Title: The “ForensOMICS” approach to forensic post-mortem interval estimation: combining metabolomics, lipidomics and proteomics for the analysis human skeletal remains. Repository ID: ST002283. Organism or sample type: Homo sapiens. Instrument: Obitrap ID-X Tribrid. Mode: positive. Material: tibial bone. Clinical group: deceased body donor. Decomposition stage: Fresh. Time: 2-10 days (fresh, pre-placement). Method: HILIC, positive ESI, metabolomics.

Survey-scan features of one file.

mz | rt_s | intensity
506.3925 | 331 | 1.0e5
924.1390 | 331 | 9.6e4
578.7458 | 331 | 6.2e4
126.0545 | 332 | 3.6e5
563.4023 | 332 | 2.5e5
788.6072 | 332 | 1.3e5
611.0514 | 332 | 1.1e5
638.9711 | 332 | 1.0e5
697.4402 | 332 | 6.8e4
104.1206 | 332 | 9.8e4
887.6063 | 332 | 8.1e4
760.4616 | 332 | 6.6e4
187.1258 | 332 | 5.9e4
367.1973 | 332 | 5.9e4
146.0807 | 333 | 6.6e4
217.0813 | 334 | 6.5e4
110.0709 | 335 | 7.3e4
309.1161 | 335 | 7.1e4
160.1327 | 336 | 2.5e5
173.0916 | 336 | 1.6e5
305.1564 | 336 | 1.2e5
512.4145 | 336 | 8.8e4
124.0753 | 336 | 8.5e4
228.1336 | 338 | 6.4e4
194.1170 | 339 | 2.0e5
238.0791 | 339 | 5.7e4
265.1174 | 341 | 8.8e4
513.3859 | 341 | 3.9e5
579.9267 | 341 | 3.7e5
533.7165 | 341 | 1.8e5
607.0934 | 341 | 1.7e5
622.1032 | 341 | 1.3e5
549.0610 | 341 | 1.2e5
128.0814 | 341 | 9.5e4
452.3940 | 341 | 9.4e4
227.1496 | 341 | 8.7e4
468.3886 | 341 | 7.8e4
396.1873 | 341 | 7.3e4
597.0453 | 341 | 7.2e4
651.7881 | 341 | 7.2e4
498.2663 | 341 | 6.2e4
377.3258 | 341 | 5.8e4
670.0873 | 341 | 5.7e4
196.1438 | 341 | 5.3e4
126.0545 | 343 | 4.0e5
413.2140 | 343 | 7.1e4
316.1970 | 343 | 6.6e4
125.0705 | 344 | 8.1e4
413.2503 | 344 | 6.5e4
550.4177 | 344 | 1.8e5
469.3599 | 344 | 9.3e4
553.0191 | 344 | 7.6e4
514.3893 | 345 | 7.7e4
554.3924 | 345 | 6.6e4
251.1846 | 345 | 6.1e4
275.0743 | 345 | 3.4e5
368.1926 | 345 | 2.5e5
390.1746 | 345 | 1.8e5
173.4591 | 345 | 1.4e5
194.1282 | 345 | 9.4e4
426.2457 | 345 | 7.1e4
382.2082 | 345 | 6.0e4
190.1180 | 347 | 1.4e5
231.1444 | 348 | 3.3e5
146.1170 | 348 | 2.3e5
592.4181 | 348 | 2.0e5
157.1079 | 348 | 1.6e5
214.1180 | 348 | 1.3e5
616.9583 | 348 | 9.9e4
539.2812 | 348 | 8.3e4
228.1699 | 348 | 7.5e4
945.6497 | 348 | 7.2e4
394.3520 | 348 | 6.8e4
569.0679 | 348 | 6.7e4
172.1326 | 348 | 6.6e4
400.2183 | 348 | 6.1e4
708.5098 | 348 | 6.0e4
646.9688 | 348 | 5.7e4
519.0412 | 348 | 5.4e4
712.0051 | 348 | 4.0e5
549.9163 | 348 | 4.0e5
682.4959 | 348 | 3.8e5
835.5840 | 348 | 3.5e5
527.9031 | 348 | 3.3e5
594.4438 | 348 | 2.7e5
778.0441 | 348 | 2.4e5
799.5553 | 348 | 2.3e5
772.6126 | 348 | 2.0e5
721.5052 | 348 | 1.9e5
993.7466 | 348 | 1.6e5
949.7203 | 348 | 1.5e5
684.5604 | 348 | 1.5e5
964.7120 | 348 | 1.4e5
705.0104 | 348 | 1.4e5
621.7685 | 348 | 1.4e5
607.4281 | 348 | 1.3e5
817.6421 | 348 | 1.3e5
744.5816 | 348 | 1.3e5
902.1248 | 348 | 1.3e5
349.1827 | 348 | 1.3e5
